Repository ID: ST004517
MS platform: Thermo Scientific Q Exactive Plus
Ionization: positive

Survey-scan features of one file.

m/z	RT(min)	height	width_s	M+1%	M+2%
198.0966	0.80	3.9e6	3	-	-
85.0283	0.80	3.7e6	5	-	-
255.0969	0.80	3.4e6	3	28	-
438.1705	0.80	3.0e6	3	-	-
192.0861	0.80	2.7e6	3	-	-
305.0835	0.80	2.6e6	3	-	-
351.0679	0.80	2.5e6	3	-	-
88.0756	0.80	2.4e6	22	-	-
180.0862	0.80	2.3e6	4	-	-
145.0492	0.80	2.3e6	6	-	-
127.0387	0.80	2.0e6	7	-	-
239.1385	0.80	2.0e6	5	-	-
248.1236	0.80	1.9e6	3	-	-
562.1962	0.80	1.8e6	3	-	-
112.9995	0.80	1.7e6	3	-	-
585.1408	0.80	1.7e6	3	-	-
301.1498	0.80	1.6e6	7	-	-
249.0365	0.80	1.6e6	3	-	-
437.1250	0.80	1.6e6	3	-	-
434.2235	0.80	1.4e6	3	-	-
360.1489	0.80	1.3e6	3	-	-
218.1130	0.80	1.3e6	3	-	-
335.0937	0.80	1.2e6	3	-	-
163.0597	0.80	1.2e6	5	-	-
309.1282	0.80	1.1e6	3	-	-
208.1174	0.80	1.1e6	4	-	-
113.5865	0.80	1.0e6	3	-	-
339.1387	0.80	9.8e5	3	-	-
418.1543	0.80	8.6e5	3	-	-
448.1651	0.80	8.0e5	3	-	-
531.2015	0.81	3.6e6	3	-	-
280.1020	0.81	3.0e6	3	-	-
366.1389	0.81	2.6e6	3	-	-
305.1335	0.81	2.6e6	7	-	-
220.0811	0.81	2.5e6	6	-	-
432.1700	0.81	2.2e6	4	-	-
126.0911	0.81	2.0e6	5	-	-
358.1599	0.81	2.0e6	3	-	-
202.0704	0.81	1.9e6	4	-	-
190.1180	0.81	1.9e6	3	-	-
300.1281	0.81	1.6e6	5	-	-
202.1068	0.81	1.5e6	4	-	-
264.1073	0.81	1.1e6	7	-	-
250.0916	0.81	6.8e5	3	-	-
261.1075	0.81	6.3e5	3	-	-
255.1446	0.82	2.9e6	3	-	-
246.0604	0.82	2.9e6	3	-	-
191.1021	0.82	2.7e6	5	-	-
168.0651	0.82	2.7e6	3	-	-
191.0480	0.82	2.6e6	3	-	-
259.0920	0.82	2.1e6	3	-	-
323.1443	0.82	2.0e6	4	-	-
96.0441	0.82	1.7e6	5	-	-
269.1488	0.82	1.7e6	4	-	-
338.0828	0.82	1.6e6	3	-	-
126.0546	0.82	1.6e6	5	-	-
158.1174	0.82	1.4e6	4	-	-
288.1072	0.82	1.3e6	5	-	-
115.0387	0.82	1.1e6	6	-	-
402.1598	0.82	9.8e5	5	-	-
263.1233	0.82	9.2e5	3	-	-
109.0281	0.82	6.4e5	3	-	-
367.1337	0.83	2.7e6	3	-	-
381.1495	0.83	2.6e6	4	-	-
246.1080	0.83	2.6e6	3	-	-
335.1443	0.83	2.6e6	3	-	-
83.0492	0.83	2.0e6	2	-	-
307.1492	0.83	1.6e6	5	-	-
365.1547	0.83	1.5e6	4	-	-
170.0810	0.83	1.4e6	3	-	-
95.0601	0.83	1.4e6	3	-	-
265.0912	0.83	1.3e6	5	-	-
185.0917	0.83	9.9e5	5	-	-
211.0596	0.83	7.4e5	6	-	-
293.1700	0.83	7.3e5	7	-	-
153.0597	0.84	4.3e6	2	-	-
247.1648	0.84	4.3e6	2	-	-
244.2016	0.84	4.1e6	2	-	-
186.0869	0.84	4.0e6	3	-	-
240.0862	0.84	3.6e6	2	-	-
274.0915	0.84	3.6e6	3	-	-
262.1281	0.84	3.5e6	3	-	-
280.1383	0.84	3.4e6	3	-	-
199.1073	0.84	3.2e6	2	-	-
264.6363	0.84	3.1e6	2	-	-
145.1410	0.84	3.1e6	2	-	-
307.1855	0.84	3.1e6	2	-	-
188.0914	0.84	3.0e6	3	-	-
119.0831	0.84	2.9e6	3	-	-
206.1019	0.84	2.8e6	8	-	-
282.1180	0.84	2.7e6	3	-	-
528.2644	0.84	2.7e6	2	-	-
250.1281	0.84	2.7e6	3	-	-
289.1386	0.84	2.6e6	3	-	-
321.1287	0.84	2.6e6	3	-	-
259.1284	0.84	2.6e6	3	-	-
192.1225	0.84	2.6e6	3	-	-
218.1020	0.84	2.6e6	5	-	-
321.1652	0.84	2.5e6	2	-	-
202.6227	0.84	2.5e6	2	-	-
277.1389	0.84	2.5e6	4	-	-
247.1464	0.84	2.3e6	2	-	-
147.1374	0.84	2.3e6	2	-	-
226.1181	0.84	2.3e6	2	-	-
232.1287	0.84	2.2e6	3	-	-
201.1230	0.84	2.2e6	4	-	-
246.1447	0.84	2.2e6	3	-	-
294.1177	0.84	2.1e6	3	-	-
145.1430	0.84	2.1e6	2	-	-
168.1128	0.84	2.0e6	2	-	-
431.2126	0.84	1.9e6	2	-	-
291.1545	0.84	1.9e6	3	-	-
216.0976	0.84	1.9e6	4	-	-
357.1754	0.84	1.9e6	3	-	-
158.0809	0.84	1.9e6	4	-	-
269.1603	0.84	1.9e6	2	-	-
157.1335	0.84	1.8e6	2	-	-
349.1600	0.84	1.8e6	3	-	-
254.1242	0.84	1.7e6	3	-	-
183.1124	0.84	1.7e6	3	-	-
256.0813	0.84	1.7e6	3	-	-
315.1543	0.84	1.6e6	3	-	-
239.0943	0.84	1.6e6	2	-	-
375.2229	0.84	1.6e6	2	-	-
304.1496	0.84	1.6e6	8	-	-
495.1917	0.84	1.6e6	2	-	-
188.1151	0.84	1.6e6	4	-	-
272.1234	0.84	1.5e6	3	-	-
258.1081	0.84	1.5e6	3	-	-
226.1544	0.84	1.5e6	3	-	-
274.1394	0.84	1.4e6	2	-	-
172.0964	0.84	1.4e6	2	-	-
403.1700	0.84	1.4e6	3	-	-
271.1290	0.84	1.4e6	3	-	-
243.1334	0.84	1.4e6	3	-	-
102.0911	0.84	1.4e6	7	-	-
111.5835	0.84	1.4e6	2	-	-
194.1173	0.84	1.3e6	3	-	-
263.1597	0.84	1.3e6	3	-	-
367.1597	0.84	1.3e6	2	-	-
302.1340	0.84	1.3e6	3	-	-
158.0920	0.84	1.3e6	10	-	-
273.1439	0.84	1.3e6	3	-	-
406.1813	0.84	1.3e6	3	-	-
99.0438	0.84	1.2e6	4	-	-
278.1231	0.84	1.2e6	4	-	-
367.1704	0.84	1.2e6	5	-	-
303.1178	0.84	1.1e6	5	-	-
288.1185	0.84	1.1e6	7	-	-
232.1177	0.84	1.1e6	6	-	-
334.1597	0.84	1.0e6	5	-	-
234.1332	0.84	1.0e6	6	-	-
318.1289	0.84	1.0e6	3	-	-
171.1124	0.84	9.7e5	2	-	-
157.0969	0.84	9.6e5	6	-	-
290.1340	0.84	9.3e5	5	-	-
111.0438	0.84	9.2e5	3	-	-
242.1129	0.84	9.0e5	7	-	-
333.1651	0.84	8.7e5	4	-	-
224.1273	0.84	8.7e5	3	-	-
117.0544	0.84	8.4e5	5	-	-
246.0967	0.84	8.2e5	6	-	-
308.1519	0.85	4.1e6	3	-	-
480.2176	0.85	3.8e6	4	-	-
350.1704	0.85	3.8e6	2	-	-
129.1019	0.85	3.0e6	3	-	-
383.1469	0.85	2.8e6	3	-	-
422.2123	0.85	2.6e6	3	-	-
291.1908	0.85	2.6e6	3	-	-
294.1537	0.85	2.5e6	4	-	-
171.1491	0.85	2.1e6	652	-	-
212.1026	0.85	2.1e6	3	-	-
407.1649	0.85	1.9e6	3	-	-
327.1655	0.85	1.5e6	3	-	-
423.1967	0.85	1.3e6	3	-	-
190.0705	0.85	1.3e6	6	-	-
391.7042	0.85	1.3e6	2	-	-
285.1440	0.85	1.2e6	3	-	-
275.1231	0.85	1.1e6	3	-	-
209.1279	0.85	1.1e6	4	-	-
346.1601	0.85	9.0e5	5	-	-
272.1599	0.85	7.7e5	5	-	-
452.2228	0.88	4.6e5	8	-	-
443.2012	0.89	1.7e6	5	40	-
82.0139	0.89	8.2e5	7	-	-
381.0782	0.89	5.8e5	5	-	-
243.0971	0.89	5.8e5	5	-	-
142.0495	0.89	5.0e5	5	-	-
462.2432	0.90	3.8e6	6	17	-
282.1904	0.90	2.3e6	2	-	-
151.0961	0.90	2.2e6	5	-	-
173.1644	0.90	2.1e6	4	-	-
189.0520	0.90	1.5e6	5	-	-
175.0012	0.90	1.3e6	5	-	-
496.1911	0.90	1.3e6	9	-	-
353.1909	0.90	1.2e6	5	-	-
242.0419	0.90	1.2e6	8	-	-
238.1180	0.90	1.2e6	5	-	-
268.1398	0.90	1.1e6	4	-	-
188.0549	0.90	1.0e6	5	-	-
264.1436	0.90	7.6e5	5	-	-
291.0480	0.90	7.4e5	5	-	-
151.0350	0.90	7.1e5	5	-	-
226.0107	0.90	6.6e5	3	-	-
310.6779	0.90	6.4e5	5	-	-
307.0432	0.90	6.3e5	6	-	-
168.1227	0.90	5.8e5	4	-	-
190.0122	0.90	5.2e5	5	-	-
226.0697	0.90	5.1e5	6	-	-
322.0540	0.90	5.0e5	4	-	-
309.1647	0.90	5.0e5	6	-	-
324.0948	0.90	4.4e5	4	-	-
267.1696	0.91	2.8e6	5	24	-
247.1107	0.91	1.0e6	5	-	-
173.0780	0.91	9.5e5	5	-	-
110.0085	0.91	8.1e5	6	-	-
94.0449	0.91	8.0e5	7	-	-
203.0311	0.91	7.7e5	5	-	-
281.1490	0.91	6.4e5	7	-	-
101.0231	0.91	5.8e5	5	-	-
293.1001	0.91	5.1e5	5	-	-
559.2957	0.91	4.7e5	4	-	-
132.0946	0.93	1.4e6	6	-	-
365.1910	0.93	1.2e6	8	-	-
187.0570	0.93	5.2e5	5	-	-
286.1329	0.93	4.8e5	6	-	-
328.1384	0.93	4.7e5	7	-	-
145.1285	0.94	6.9e5	4	-	-
195.1223	0.95	1.9e6	9	10	-
247.0574	0.95	6.0e5	7	-	-
191.0909	0.98	5.3e5	8	-	-
103.0540	1.01	9.5e5	9	-	-
182.0289	1.02	1.4e6	13	-	-
98.5118	1.03	2.9e6	12	-	-
240.1801	1.03	5.2e5	9	-	-
113.9635	1.04	1.5e6	17	-	-
110.0198	1.04	5.5e5	9	-	-
172.9768	1.11	7.8e5	20	-	-
131.1177	1.24	2.5e6	4	6	-
141.9584	1.24	9.2e5	24	-	-
109.1011	1.24	7.6e5	270	-	-
182.9849	1.24	5.0e5	20	-	-
159.9690	1.24	4.9e5	13	-	-
222.1123	1.25	4.5e5	4	-	-
272.1712	1.26	1.6e6	2	-	-
123.0550	1.26	1.1e6	3	-	-
121.0315	1.26	7.2e5	7	-	-
161.1283	1.26	6.1e5	4	-	-
111.0439	1.26	5.2e5	4	-	-
224.1278	1.27	4.1e6	2	-	-
245.0766	1.27	3.9e6	4	-	-
141.0656	1.27	3.6e6	3	-	-
409.1809	1.27	3.6e6	2	14	-
277.1754	1.27	3.6e6	2	-	-
189.0755	1.27	3.5e6	3	-	-
84.0808	1.27	3.2e6	3	-	-
87.0262	1.27	2.7e6	2	-	-
230.1133	1.27	2.7e6	3	-	-
138.0426	1.27	2.5e6	2	-	-
186.0758	1.27	2.5e6	3	-	-
219.1337	1.27	2.3e6	3	14	-
188.0914	1.27	2.3e6	3	-	-
254.1244	1.27	2.2e6	3	-	-
140.0340	1.27	2.1e6	3	-	-
215.1388	1.27	2.1e6	3	-	-
97.0282	1.27	1.9e6	3	-	-
175.1075	1.27	1.9e6	3	-	-
190.1071	1.27	1.8e6	3	-	-
286.1392	1.27	1.8e6	4	-	-
146.1174	1.27	1.7e6	3	-	-
215.1025	1.27	1.7e6	4	-	-
84.0444	1.27	1.6e6	4	-	-
247.1648	1.27	1.6e6	2	-	-
250.1283	1.27	1.5e6	2	-	-
186.0871	1.27	1.5e6	4	-	-
275.1232	1.27	1.4e6	2	-	-
162.0758	1.27	1.4e6	3	-	-
262.1282	1.27	1.4e6	2	-	-
168.1130	1.27	1.4e6	2	-	-
85.0284	1.27	1.3e6	3	-	-
199.1073	1.27	1.3e6	2	-	-
255.1336	1.27	1.2e6	4	-	-
176.0915	1.27	1.2e6	3	-	-
269.1604	1.27	1.2e6	5	-	-
289.1388	1.27	1.2e6	2	-	-
112.0391	1.27	1.2e6	3	-	-
206.1020	1.27	1.2e6	3	-	-
226.0708	1.27	1.2e6	2	-	-
178.0530	1.27	1.1e6	2	-	-
244.0814	1.27	1.1e6	4	-	-
291.1547	1.27	1.1e6	2	-	-
349.1601	1.27	1.0e6	2	-	-
158.0923	1.27	1.0e6	2	-	-
106.0485	1.27	1.0e6	3	-	-
218.1020	1.27	9.9e5	3	-	-
328.1729	1.27	9.9e5	2	-	-
151.0551	1.27	9.7e5	3	-	-
119.0833	1.27	9.6e5	3	-	-
236.1125	1.27	9.4e5	3	-	-
294.1180	1.27	9.1e5	3	-	-
201.1229	1.27	8.9e5	3	-	-
256.1287	1.27	8.6e5	2	-	-
266.1493	1.27	8.5e5	2	-	-
246.1450	1.27	8.5e5	3	-	-
315.1545	1.27	8.4e5	2	-	-
256.0812	1.27	8.4e5	2	-	-
172.0966	1.27	8.3e5	3	-	-
174.1124	1.27	8.0e5	2	-	-
305.1337	1.27	8.0e5	4	-	-
264.1074	1.27	7.7e5	3	-	-
177.0867	1.27	7.6e5	2	-	-
155.0812	1.27	7.5e5	3	-	-
240.0862	1.27	7.3e5	2	-	-
323.1456	1.27	7.3e5	3	-	-
367.1343	1.27	7.3e5	4	-	-
216.6259	1.27	7.2e5	2	-	-
148.0967	1.27	7.2e5	3	-	-
110.0347	1.27	7.1e5	2	-	-
114.0547	1.27	7.1e5	4	-	-
302.1341	1.27	6.8e5	2	-	-
238.0928	1.27	6.7e5	3	-	-
131.0336	1.27	6.7e5	3	-	-
233.1129	1.27	6.6e5	3	-	-
157.0606	1.27	6.5e5	3	-	-
273.1441	1.27	6.4e5	2	-	-
154.0376	1.27	6.3e5	2	-	-
398.1650	1.27	6.3e5	2	-	-
115.0501	1.27	6.1e5	4	-	-
219.0973	1.27	6.1e5	3	-	-
98.0598	1.27	6.0e5	4	-	-
184.0602	1.27	5.9e5	4	-	-
168.0653	1.27	5.8e5	3	-	-
407.1652	1.27	5.8e5	6	-	-
403.1340	1.27	5.7e5	2	-	-
408.1970	1.27	5.7e5	4	-	-
170.0809	1.27	5.7e5	3	-	-
110.0599	1.27	5.6e5	3	-	-
89.0596	1.27	5.6e5	10	-	-
131.0702	1.27	5.4e5	26	-	-
158.0810	1.27	5.4e5	4	-	-
395.1656	1.27	5.3e5	2	-	-
248.1128	1.27	5.3e5	4	-	-
126.0547	1.27	5.3e5	4	-	-
216.1229	1.27	5.2e5	2	-	-
324.1471	1.27	5.2e5	2	-	-
117.0544	1.27	5.1e5	4	-	-
246.0969	1.27	5.0e5	2	-	-
88.0392	1.27	5.0e5	3	-	-
105.0680	1.27	5.0e5	3	-	-
357.1756	1.27	4.9e5	10	-	-
171.1126	1.27	4.7e5	2	-	-
312.1108	1.27	4.6e5	3	-	-
192.0863	1.27	4.5e5	4	-	-
129.0543	1.27	4.5e5	4	-	-
103.0388	1.27	4.5e5	11	-	-
257.1129	1.27	4.5e5	3	-	-
144.0654	1.27	4.5e5	4	-	-
213.1230	1.28	3.6e6	9	-	-
188.1152	1.28	1.1e6	4	-	-
159.0762	1.28	7.0e5	4	-	-
375.2231	1.28	6.5e5	3	-	-
337.1508	1.28	5.6e5	3	-	-
190.0706	1.31	1.3e6	4	-	-
318.1191	1.32	3.3e6	5	15	-
371.1442	1.32	5.8e5	4	-	-
168.0143	1.32	5.6e5	4	-	-
379.1703	1.33	1.4e6	11	17	-
183.0779	1.33	9.0e5	3	-	-
260.1964	1.33	7.2e5	4	-	-
385.1597	1.33	6.5e5	4	-	-
233.1492	1.35	4.2e6	9	9	-
95.0489	1.35	3.4e6	4	6	-
268.1035	1.35	2.3e6	5	13	-
363.1542	1.35	2.1e6	3	23	-
121.0645	1.35	1.6e6	7	-	-
103.0540	1.35	1.1e6	14	-	-
107.0488	1.35	8.7e5	6	-	-
137.0594	1.35	6.7e5	5	-	-
240.1801	1.35	6.3e5	9	-	-
118.0649	1.35	5.4e5	4	-	-
159.1408	1.36	6.3e5	7	-	-
88.0756	1.37	1.9e6	9	-	-
98.5118	1.37	1.7e6	12	-	-
271.1298	1.37	7.6e5	4	-	-
272.1234	1.37	5.1e5	5	-	-
450.1608	1.39	5.1e5	7	-	-
160.1461	1.40	1.5e6	5	9	-
497.1964	1.40	1.3e6	5	23	-
317.2905	1.40	7.6e5	4	-	-
232.1289	1.41	2.0e6	5	12	-
221.0916	1.41	1.1e6	5	-	-
427.2292	1.41	6.8e5	7	23	-
337.1598	1.42	3.3e6	4	14	-
132.0920	1.42	5.1e5	10	-	-
246.1444	1.44	1.5e6	4	-	-
86.0929	1.44	9.1e5	5	-	-
328.1594	1.44	5.6e5	4	-	-
252.1085	1.44	5.1e5	4	-	-
327.0074	1.44	4.8e5	44	-	-
262.0375	1.44	4.4e5	5	-	-
